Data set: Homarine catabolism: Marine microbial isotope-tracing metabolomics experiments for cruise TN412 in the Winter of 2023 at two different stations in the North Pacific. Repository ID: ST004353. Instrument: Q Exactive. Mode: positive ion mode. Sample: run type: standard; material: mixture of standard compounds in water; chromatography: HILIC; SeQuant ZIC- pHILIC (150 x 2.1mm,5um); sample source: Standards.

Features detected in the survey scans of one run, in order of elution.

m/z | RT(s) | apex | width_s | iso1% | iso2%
66.035 | 195 | 2.7e4 | 9 | - | -
241.004 | 195 | 2.6e4 | 5 | - | -
193.134 | 196 | 4.4e4 | 50 | - | -
199.181 | 196 | 3.4e4 | 63 | - | -
239.149 | 196 | 3.3e4 | 8 | - | -
99.092 | 196 | 3.1e4 | 12 | - | -
91.051 | 196 | 3.0e4 | 16 | - | -
112.421 | 197 | 5.1e4 | 18 | - | -
152.047 | 197 | 3.5e4 | 31 | - | -
253.924 | 198 | 3.0e4 | 16 | - | -
67.055 | 199 | 7.4e4 | 50 | - | -
171.138 | 199 | 3.2e4 | 27 | - | -
153.077 | 199 | 1.9e5 | 19 | - | -
72.081 | 199 | 1.6e5 | 107 | - | -
112.076 | 200 | 3.2e4 | 15 | - | -
91.030 | 201 | 9.5e4 | 53 | - | -
420.146 | 201 | 2.9e4 | 43 | - | -
102.092 | 202 | 1.9e5 | 98 | - | -
117.102 | 202 | 3.6e4 | 38 | - | -
142.086 | 203 | 1.1e5 | 21 | - | -
142.089 | 203 | 6.2e4 | 18 | - | -
67.042 | 203 | 3.6e4 | 19 | - | -
101.071 | 204 | 1.6e5 | 4 | - | -
163.098 | 204 | 3.4e4 | 7 | - | -
384.358 | 204 | 2.8e4 | 9 | - | -
60.065 | 205 | 6.3e4 | 27 | - | -
501.168 | 205 | 6.1e4 | 16 | - | -
223.046 | 205 | 5.1e4 | 18 | - | -
192.087 | 205 | 4.9e4 | 13 | - | -
474.201 | 205 | 4.6e4 | 9 | - | -
153.139 | 205 | 4.1e4 | 64 | - | -
159.031 | 205 | 3.9e4 | 8 | - | -
149.082 | 205 | 3.7e4 | 6 | - | -
122.072 | 206 | 2.7e5 | 22 | - | -
448.116 | 206 | 1.1e5 | 17 | - | -
190.079 | 206 | 6.1e4 | 47 | - | -
390.063 | 206 | 5.9e4 | 20 | - | -
248.170 | 206 | 5.4e4 | 34 | - | -
115.095 | 206 | 2.9e4 | 72 | - | -
529.137 | 207 | 7.6e4 | 10 | - | -
111.805 | 207 | 5.7e4 | 49 | - | -
112.421 | 207 | 5.6e4 | 12 | - | -
216.096 | 207 | 3.2e4 | 17 | - | -
248.113 | 208 | 3.5e4 | 12 | - | -
105.045 | 209 | 4.6e4 | 13 | - | -
82.066 | 210 | 4.4e4 | 8 | - | -
91.051 | 210 | 2.7e4 | 10 | - | -
229.068 | 211 | 8.7e4 | 71 | - | -
107.071 | 211 | 4.9e4 | 16 | - | -
226.180 | 211 | 3.6e4 | 9 | - | -
251.985 | 212 | 6.3e4 | 26 | - | -
127.087 | 212 | 4.4e4 | 4 | - | -
126.092 | 212 | 4.3e4 | 20 | - | -
555.178 | 213 | 1.3e5 | 10 | - | -
60.045 | 213 | 7.0e4 | 108 | - | -
89.108 | 213 | 4.6e4 | 13 | - | -
282.978 | 215 | 4.1e4 | 15 | - | -
177.055 | 216 | 5.2e4 | 32 | - | -
112.051 | 217 | 5.3e4 | 22 | - | -
91.042 | 218 | 9.3e4 | 29 | - | -
212.074 | 218 | 7.4e4 | 13 | - | -
94.046 | 218 | 4.3e4 | 6 | - | -
177.014 | 219 | 9.5e4 | 27 | - | -
195.123 | 219 | 5.8e4 | 5 | - | -
632.848 | 219 | 5.2e4 | 12 | - | -
353.936 | 219 | 6.6e4 | 28 | - | -
582.221 | 220 | 1.1e5 | 14 | - | -
416.103 | 220 | 8.5e4 | 25 | - | -
251.985 | 220 | 5.8e4 | 50 | - | -
165.568 | 220 | 5.7e4 | 17 | - | -
329.280 | 220 | 5.4e4 | 6 | - | -
474.157 | 221 | 1.7e5 | 28 | - | -
95.050 | 221 | 9.4e4 | 38 | - | -
144.081 | 221 | 7.8e4 | 28 | - | -
112.024 | 221 | 3.3e4 | 5 | - | -
193.095 | 222 | 5.5e4 | 6 | - | -
527.209 | 223 | 2.2e5 | 27 | - | -
335.979 | 224 | 3.8e4 | 13 | - | -
119.069 | 225 | 2.1e5 | 43 | - | -
77.039 | 225 | 7.5e4 | 30 | - | -
138.066 | 225 | 5.5e4 | 31 | - | -
166.680 | 225 | 5.4e4 | 12 | - | -
136.087 | 225 | 3.8e4 | 8 | - | -
274.091 | 226 | 3.1e5 | 33 | - | -
215.088 | 226 | 6.0e4 | 30 | - | -
130.086 | 226 | 4.5e4 | 7 | - | -
424.864 | 226 | 3.9e4 | 15 | - | -
461.161 | 227 | 5.3e4 | 14 | - | -
117.066 | 228 | 5.0e4 | 11 | - | -
102.047 | 229 | 5.8e4 | 26 | - | -
106.066 | 229 | 4.2e4 | 10 | - | -
88.048 | 230 | 1.1e5 | 12 | - | -
236.149 | 230 | 8.5e4 | 16 | - | -
402.883 | 230 | 6.2e4 | 47 | - | -
486.865 | 230 | 5.5e4 | 8 | - | -
234.185 | 230 | 4.9e4 | 7 | - | -
105.045 | 230 | 4.8e4 | 30 | - | -
191.092 | 233 | 1.5e5 | 18 | - | -
101.060 | 233 | 5.4e4 | 13 | - | -
112.050 | 233 | 5.0e4 | 6 | - | -
